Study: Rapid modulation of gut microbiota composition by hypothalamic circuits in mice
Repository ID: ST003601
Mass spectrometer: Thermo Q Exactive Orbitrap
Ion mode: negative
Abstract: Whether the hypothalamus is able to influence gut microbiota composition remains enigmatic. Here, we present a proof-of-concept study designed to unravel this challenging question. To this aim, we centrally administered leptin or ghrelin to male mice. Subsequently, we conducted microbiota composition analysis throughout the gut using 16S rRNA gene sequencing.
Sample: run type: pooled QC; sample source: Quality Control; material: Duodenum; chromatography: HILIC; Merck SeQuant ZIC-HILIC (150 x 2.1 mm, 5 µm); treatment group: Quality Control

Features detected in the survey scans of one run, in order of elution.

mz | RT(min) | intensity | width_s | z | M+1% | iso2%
124.0416 | 29.43 | 4.1e4 | 67 | - | - | -
183.0102 | 29.43 | 2.7e4 | 29 | - | - | -
133.9967 | 29.43 | 2.3e4 | 42 | - | - | -
112.9909 | 29.49 | 6.7e4 | 48 | - | - | -
213.9115 | 29.49 | 4.5e4 | 38 | - | - | -
156.0675 | 29.49 | 3.0e4 | 90 | - | - | -
316.9101 | 29.49 | 2.5e4 | 35 | - | - | -
91.0074 | 29.54 | 6.8e5 | 45 | - | - | -
155.0111 | 29.54 | 2.7e4 | 19 | - | - | -
83.0255 | 29.59 | 3.6e5 | 125 | - | - | -
311.2233 | 29.59 | 2.9e4 | 35 | - | - | -
194.9897 | 29.59 | 2.7e4 | 13 | - | - | -
244.9856 | 29.59 | 2.4e4 | 16 | - | - | -
243.0624 | 29.59 | 2.3e4 | 29 | - | - | -
182.9777 | 29.65 | 1.4e5 | 35 | - | - | -
125.0005 | 29.65 | 5.8e4 | 119 | - | - | -
182.9726 | 29.65 | 4.4e4 | 35 | - | - | -
134.9771 | 29.65 | 3.6e4 | 187 | - | - | -
164.8404 | 29.65 | 3.0e4 | 93 | - | - | -
157.0519 | 29.65 | 2.9e4 | 16 | - | - | -
165.0567 | 29.65 | 2.8e4 | 42 | - | - | -
127.0051 | 29.65 | 2.6e4 | 29 | - | - | -
339.9277 | 29.65 | 2.3e4 | 29 | - | - | -
177.0421 | 29.65 | 2.2e4 | 32 | - | - | -
161.9147 | 29.65 | 2.2e4 | 48 | - | - | -
91.0015 | 29.70 | 7.9e5 | 29 | - | - | -
182.9818 | 29.70 | 4.6e5 | 106 | - | - | -
228.9851 | 29.70 | 2.3e5 | 74 | - | - | -
91.0281 | 29.70 | 1.8e5 | 29 | - | - | -
112.9557 | 29.70 | 2.7e4 | 19 | - | - | -
213.0001 | 29.70 | 2.5e4 | 19 | - | - | -
184.0737 | 29.70 | 2.4e4 | 58 | - | - | -
187.0624 | 29.70 | 2.3e4 | 32 | - | - | -
128.9343 | 29.75 | 6.5e5 | 542 | - | - | -
62.0013 | 29.75 | 3.0e4 | 51 | - | - | -
320.8421 | 29.75 | 2.7e4 | 39 | - | - | -
255.0291 | 29.75 | 2.4e4 | 19 | - | - | -
170.0471 | 29.75 | 2.1e4 | 19 | - | - | -
141.0933 | 29.75 | 1.9e4 | 29 | - | - | -
90.9804 | 29.81 | 1.7e5 | 39 | - | - | -
201.1251 | 29.81 | 3.7e4 | 32 | - | - | -
297.1136 | 29.81 | 2.4e4 | 19 | - | - | -
167.0472 | 29.81 | 2.3e4 | 48 | - | - | -
91.9908 | 29.86 | 4.3e4 | 23 | - | - | -
228.9031 | 29.86 | 4.1e4 | 93 | - | - | -
185.0233 | 29.86 | 3.5e4 | 123 | - | - | -
132.9930 | 29.91 | 6.9e5 | 23 | - | - | -
90.9814 | 29.91 | 1.8e5 | 84 | - | - | -
182.9244 | 29.91 | 6.8e4 | 52 | - | - | -
137.0003 | 29.91 | 4.4e4 | 36 | - | - | -
113.0258 | 29.91 | 2.7e4 | 29 | - | - | -
200.0322 | 29.91 | 2.3e4 | 19 | - | - | -
160.0416 | 29.91 | 1.6e4 | 29 | - | - | -
182.9733 | 29.97 | 4.9e4 | 48 | - | - | -
101.9824 | 29.97 | 2.4e4 | 42 | - | - | -
138.0320 | 30.02 | 1.1e5 | 112 | - | - | -
229.9374 | 30.02 | 3.4e4 | 36 | - | - | -
132.0679 | 30.02 | 3.4e4 | 139 | - | - | -
155.0111 | 30.02 | 2.1e4 | 23 | - | - | -
172.9425 | 30.08 | 3.2e4 | 152 | - | - | -
175.0620 | 30.08 | 2.5e4 | 48 | - | - | -
123.0627 | 30.08 | 2.3e4 | 81 | - | - | -
134.0508 | 30.08 | 2.0e4 | 16 | - | - | -
66.0098 | 30.13 | 4.0e5 | 45 | - | - | -
115.0050 | 30.13 | 1.2e5 | 209 | - | - | -
154.9294 | 30.13 | 2.7e4 | 77 | - | - | -
86.9973 | 30.13 | 2.3e4 | 58 | - | - | -
182.9828 | 30.19 | 4.5e5 | 48 | - | - | -
182.9980 | 30.19 | 3.1e5 | 132 | - | - | -
130.0885 | 30.19 | 3.3e4 | 142 | - | - | -
94.0166 | 30.19 | 3.0e4 | 29 | - | - | -
450.2860 | 30.19 | 2.8e4 | 90 | - | - | -
99.9268 | 30.19 | 2.5e4 | 32 | - | - | -
159.9732 | 30.19 | 2.5e4 | 48 | - | - | -
236.0054 | 30.24 | 3.3e4 | 23 | - | - | -
127.0526 | 30.24 | 3.3e4 | 149 | - | - | -
208.9860 | 30.24 | 2.6e4 | 23 | - | - | -
283.2642 | 30.24 | 2.6e4 | 23 | - | - | -
167.9982 | 30.24 | 2.5e4 | 77 | - | - | -
99.0096 | 30.24 | 2.4e4 | 13 | - | - | -
124.0084 | 30.24 | 2.3e4 | 55 | - | - | -
61.9865 | 30.29 | 8.9e4 | 32 | - | - | -
112.9827 | 30.29 | 7.5e4 | 94 | - | - | -
183.0560 | 30.29 | 7.4e4 | 109 | - | - | -
149.9892 | 30.29 | 4.7e4 | 74 | - | - | -
251.8385 | 30.29 | 3.2e4 | 58 | - | - | -
327.0946 | 30.29 | 2.8e4 | 39 | - | - | -
199.0381 | 30.29 | 2.7e4 | 23 | - | - | -
82.9724 | 30.35 | 4.9e5 | 48 | - | - | -
229.0041 | 30.35 | 1.8e5 | 331 | - | - | -
229.0131 | 30.35 | 5.3e4 | 109 | - | - | -
112.8973 | 30.35 | 4.0e4 | 52 | - | - | -
210.8432 | 30.35 | 3.1e4 | 94 | - | - | -
243.0625 | 30.35 | 3.0e4 | 23 | - | - | -
266.1507 | 30.35 | 2.7e4 | 39 | - | - | -
148.0165 | 30.35 | 2.5e4 | 55 | - | - | -
187.0624 | 30.35 | 2.5e4 | 13 | - | - | -
213.9382 | 30.35 | 2.4e4 | 42 | - | - | -
201.1136 | 30.35 | 2.3e4 | 26 | - | - | -
132.9931 | 30.40 | 7.8e5 | 29 | - | - | -
182.9979 | 30.40 | 3.4e5 | 26 | - | - | -
140.9874 | 30.40 | 8.9e4 | 39 | - | - | -
154.9198 | 30.40 | 2.9e4 | 142 | - | - | -
125.0258 | 30.40 | 2.7e4 | 35 | - | - | -
170.0472 | 30.40 | 2.6e4 | 26 | - | - | -
329.9230 | 30.40 | 2.4e4 | 48 | - | - | -
98.9077 | 30.40 | 2.3e4 | 39 | - | - | -
514.2840 | 30.40 | 2.2e4 | 35 | - | - | -
123.9356 | 30.40 | 2.0e4 | 29 | - | - | -
164.8920 | 30.40 | 2.0e4 | 84 | - | - | -
137.0004 | 30.45 | 6.1e4 | 29 | - | - | -
137.0116 | 30.45 | 3.3e4 | 35 | - | - | -
74.9404 | 30.45 | 2.4e4 | 94 | - | - | -
90.0104 | 30.45 | 2.0e4 | 26 | - | - | -
182.9593 | 30.51 | 2.7e4 | 26 | - | - | -
128.9305 | 30.51 | 2.0e4 | 26 | - | - | -
325.2388 | 30.51 | 1.9e4 | 35 | - | - | -
83.0255 | 30.56 | 4.6e5 | 81 | - | - | -
66.0098 | 30.56 | 4.1e5 | 26 | - | - | -
183.0052 | 30.56 | 1.3e5 | 32 | - | - | -
121.0420 | 30.56 | 3.4e4 | 106 | - | - | -
322.8390 | 30.56 | 2.8e4 | 32 | - | - | -
164.0114 | 30.56 | 2.2e4 | 35 | - | - | -
142.9829 | 30.56 | 2.1e4 | 45 | - | - | -
156.0320 | 30.56 | 2.0e4 | 39 | - | - | -
144.0216 | 30.56 | 1.7e4 | 32 | - | - | -
61.9902 | 30.61 | 4.9e4 | 16 | - | - | -
191.1084 | 30.61 | 3.8e4 | 55 | - | - | -
193.0876 | 30.61 | 3.3e4 | 42 | - | - | -
419.0113 | 30.61 | 2.3e4 | 52 | - | - | -
135.8959 | 30.61 | 2.0e4 | 32 | - | - | -
177.9139 | 30.67 | 2.5e4 | 68 | - | - | -
109.0169 | 30.67 | 2.3e4 | 23 | - | - | -
137.9680 | 30.67 | 2.2e4 | 61 | - | - | -
91.9908 | 30.72 | 4.2e4 | 77 | - | - | -
112.0054 | 30.72 | 3.1e4 | 35 | - | - | -
99.9269 | 30.72 | 2.6e4 | 68 | - | - | -
122.0373 | 30.72 | 2.5e4 | 68 | - | - | -
200.9321 | 30.72 | 2.2e4 | 32 | - | - | -
183.0574 | 30.78 | 7.0e4 | 32 | - | - | -
168.8588 | 30.78 | 4.6e4 | 113 | - | - | -
144.0466 | 30.78 | 3.2e4 | 68 | - | - | -
205.0370 | 30.78 | 2.7e4 | 29 | - | - | -
186.0426 | 30.78 | 2.7e4 | 42 | - | - | -
229.9376 | 30.78 | 2.6e4 | 29 | - | - | -
84.0288 | 30.78 | 2.5e4 | 35 | - | - | -
115.0413 | 30.78 | 2.4e4 | 45 | - | - | -
742.5409 | 30.78 | 2.4e4 | 23 | - | - | -
286.1409 | 30.78 | 2.2e4 | 19 | - | - | -
145.0159 | 30.78 | 2.2e4 | 29 | - | - | -
132.9931 | 30.83 | 7.2e5 | 26 | 1 | 5 | -
199.0381 | 30.83 | 4.2e4 | 52 | - | - | -
104.0364 | 30.83 | 3.1e4 | 77 | - | - | -
167.0473 | 30.83 | 3.0e4 | 107 | - | - | -
145.9248 | 30.83 | 2.7e4 | 71 | - | - | -
201.9979 | 30.83 | 2.6e4 | 52 | - | - | -
204.9741 | 30.83 | 2.6e4 | 39 | - | - | -
124.0416 | 30.83 | 2.4e4 | 16 | - | - | -
151.0524 | 30.88 | 2.6e4 | 65 | - | - | -
182.9241 | 30.94 | 6.2e4 | 42 | - | - | -
158.9922 | 30.94 | 2.6e4 | 97 | - | - | -
133.9932 | 30.94 | 1.9e4 | 19 | - | - | -
164.0001 | 30.94 | 1.7e4 | 26 | - | - | -
66.0098 | 30.99 | 4.4e5 | 29 | - | - | -
236.0054 | 30.99 | 2.9e4 | 107 | - | - | -
147.9714 | 30.99 | 2.6e4 | 58 | - | - | -
168.0314 | 30.99 | 2.4e4 | 45 | - | - | -
160.0167 | 30.99 | 2.0e4 | 29 | - | - | -
82.9724 | 31.04 | 5.0e5 | 52 | - | - | -
182.9821 | 31.04 | 4.1e5 | 58 | - | - | -
91.0275 | 31.04 | 1.7e5 | 61 | - | - | -
229.0889 | 31.04 | 4.7e4 | 42 | - | - | -
187.0623 | 31.04 | 3.4e4 | 23 | - | - | -
166.8340 | 31.04 | 3.0e4 | 52 | - | - | -
203.0360 | 31.04 | 2.8e4 | 100 | - | - | -
148.0296 | 31.04 | 2.8e4 | 162 | - | - | -
112.9924 | 31.04 | 2.6e4 | 32 | - | - | -
143.0225 | 31.04 | 2.6e4 | 26 | - | - | -
350.1257 | 31.04 | 2.3e4 | 45 | - | - | -
154.0523 | 31.04 | 2.3e4 | 29 | - | - | -
184.9853 | 31.04 | 2.3e4 | 26 | - | - | -
266.1508 | 31.04 | 1.9e4 | 39 | - | - | -
90.9805 | 31.10 | 1.2e5 | 10 | - | - | -
280.8540 | 31.15 | 2.9e4 | 39 | - | - | -
68.0142 | 31.15 | 2.8e4 | 129 | - | - | -
297.1130 | 31.15 | 2.7e4 | 39 | - | - | -
132.0216 | 31.15 | 2.4e4 | 39 | - | - | -
135.0518 | 31.15 | 2.3e4 | 39 | - | - | -
94.0166 | 31.15 | 2.2e4 | 23 | - | - | -
176.8441 | 31.15 | 2.2e4 | 45 | - | - | -
156.0316 | 31.15 | 1.8e4 | 26 | - | - | -
129.9375 | 31.21 | 2.3e4 | 48 | - | - | -
184.0737 | 31.21 | 1.9e4 | 35 | - | - | -
128.9309 | 31.21 | 1.8e4 | 26 | - | - | -
514.2841 | 31.21 | 1.7e4 | 29 | - | - | -
66.0098 | 31.26 | 4.5e5 | 42 | - | - | -
164.0114 | 31.26 | 2.5e4 | 29 | - | - | -
124.0086 | 31.26 | 2.4e4 | 45 | - | - | -
742.5397 | 31.26 | 2.1e4 | 29 | - | - | -
137.0004 | 31.31 | 7.5e4 | 42 | - | - | -
